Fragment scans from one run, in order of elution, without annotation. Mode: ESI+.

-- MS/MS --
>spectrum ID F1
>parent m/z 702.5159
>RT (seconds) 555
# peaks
184.073 100.0
233.175 8.0
337.098 9.4
339.287 7.8
365.133 7.7
540.462 22.1
541.467 14.8
542.441 27.1
687.478 16.9
702.513 9.0

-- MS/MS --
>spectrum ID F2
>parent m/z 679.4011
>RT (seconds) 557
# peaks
184.072 3.6
199.138 3.9
337.104 28.8
365.136 47.3
366.139 9.9
623.338 6.9
624.347 3.8
677.393 3.8
677.456 4.5
679.401 100.0

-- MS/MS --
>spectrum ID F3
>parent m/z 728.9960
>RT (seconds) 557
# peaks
117.092 27.6
175.133 27.1
184.074 19.8
215.145 19.0
233.175 13.7
339.291 17.7
389.244 26.4
563.379 16.4
726.566 14.2
728.997 100.0

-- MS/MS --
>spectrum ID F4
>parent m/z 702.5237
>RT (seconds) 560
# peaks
175.132 10.1
176.136 6.5
184.071 100.0
227.126 8.1
233.173 7.0
339.289 12.6
540.465 31.3
687.488 12.2
699.450 7.0
700.429 6.5

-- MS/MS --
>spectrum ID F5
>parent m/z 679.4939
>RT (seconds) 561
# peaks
239.235 8.3
261.170 8.0
337.102 66.1
338.110 7.7
365.134 100.0
366.137 17.5
491.376 7.8
621.468 10.6
662.604 10.1
677.458 8.3

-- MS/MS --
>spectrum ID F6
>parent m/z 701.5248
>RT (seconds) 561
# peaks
117.094 8.5
184.073 100.0
233.175 9.7
273.186 8.6
337.103 9.8
339.284 24.2
505.327 8.9
540.460 44.4
541.466 19.9
699.471 19.4

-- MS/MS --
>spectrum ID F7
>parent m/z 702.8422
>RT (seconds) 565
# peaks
157.123 12.5
184.074 100.0
337.274 14.7
339.290 31.4
364.262 14.3
377.325 12.5
540.463 27.1
585.409 27.2
679.457 19.0
700.561 12.1

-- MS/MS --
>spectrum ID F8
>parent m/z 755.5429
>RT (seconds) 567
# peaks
133.087 16.7
175.135 28.8
184.074 100.0
233.170 24.7
291.213 16.9
525.380 18.3
561.509 22.3
576.497 14.8
594.501 17.5
753.548 32.5

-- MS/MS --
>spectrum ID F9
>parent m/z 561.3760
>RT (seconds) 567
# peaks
109.101 6.1
219.107 5.7
228.188 7.3
249.110 17.9
255.227 8.2
283.263 6.1
302.958 5.6
559.381 7.6
559.452 6.7
561.376 100.0

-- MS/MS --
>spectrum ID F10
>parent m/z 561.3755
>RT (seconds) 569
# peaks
88.047 6.5
123.118 6.5
209.146 8.5
249.101 12.7
281.262 6.7
305.132 6.6
342.320 8.1
493.349 6.9
558.434 8.2
561.376 100.0

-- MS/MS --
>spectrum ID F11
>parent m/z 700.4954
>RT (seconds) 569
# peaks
117.090 18.9
184.071 68.7
227.125 18.1
303.050 34.2
311.290 19.1
321.060 100.0
349.053 45.2
367.066 16.2
423.124 24.3
505.334 18.4

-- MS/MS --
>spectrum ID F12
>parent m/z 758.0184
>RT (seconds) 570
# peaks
117.092 23.2
184.073 100.0
291.210 13.6
389.245 15.1
447.291 28.1
505.332 14.4
560.502 20.5
755.523 16.4
755.565 22.8
758.023 68.0

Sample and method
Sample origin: Homo sapiens
Acquired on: maXis
Study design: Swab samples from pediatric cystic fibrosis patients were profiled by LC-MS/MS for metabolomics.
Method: maXis LC-MS/MS
Clinical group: pediatric cystic fibrosis
Title: Pediatric CF samples
Keywords: Cystic fibrosis, pediatric
MassIVE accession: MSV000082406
